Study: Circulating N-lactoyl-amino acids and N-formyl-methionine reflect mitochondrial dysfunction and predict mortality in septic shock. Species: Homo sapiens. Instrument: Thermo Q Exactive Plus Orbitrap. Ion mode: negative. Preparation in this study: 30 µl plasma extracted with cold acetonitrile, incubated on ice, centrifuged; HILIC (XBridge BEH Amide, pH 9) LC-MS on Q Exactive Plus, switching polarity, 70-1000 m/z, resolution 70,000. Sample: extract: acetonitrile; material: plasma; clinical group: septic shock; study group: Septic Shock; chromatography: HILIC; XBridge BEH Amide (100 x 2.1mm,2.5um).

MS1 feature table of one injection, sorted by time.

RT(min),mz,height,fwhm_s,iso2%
3.06,263.054,1.3e5,9,-
3.06,203.033,7.5e4,9,-
3.06,301.011,7.3e4,11,-
3.06,266.028,4.8e4,9,-
3.06,547.167,4.7e4,10,-
3.08,91.030,2.3e5,40,-
3.08,212.004,5.7e4,16,-
3.08,417.074,4.6e4,8,-
3.10,124.002,1.7e5,64,-
3.10,422.121,1.3e5,7,-
3.10,159.103,8.1e4,28,-
3.10,325.102,5.2e4,16,-
3.10,389.095,4.2e4,7,-
3.12,141.092,4.9e5,11,-
3.12,236.010,2.8e5,6,-
3.12,371.096,1.5e5,5,-
3.12,306.058,1.4e5,10,-
3.12,238.007,9.2e4,19,-
3.12,192.990,6.4e4,10,-
3.12,241.007,6.1e4,5,-
3.14,96.970,4.5e5,5,-
3.14,239.010,2.2e5,6,-
3.14,273.993,2.1e5,6,-
3.14,119.947,1.1e5,6,-
3.14,275.989,7.0e4,5,-
3.14,460.104,6.8e4,5,-
3.16,282.048,4.5e5,6,-
3.16,135.066,2.9e5,6,-
3.16,201.027,2.4e5,13,-
3.16,425.121,1.7e5,6,-
3.16,320.066,8.2e4,24,-
3.16,186.056,6.1e4,7,-
3.16,378.122,6.0e4,6,-
3.18,269.151,7.8e5,7,-
3.18,339.051,5.6e5,7,-
3.18,286.926,5.5e5,8,-
3.18,288.923,5.2e5,8,-
3.18,317.066,3.0e5,8,-
3.18,213.017,2.8e5,16,-
3.18,366.103,2.8e5,15,37
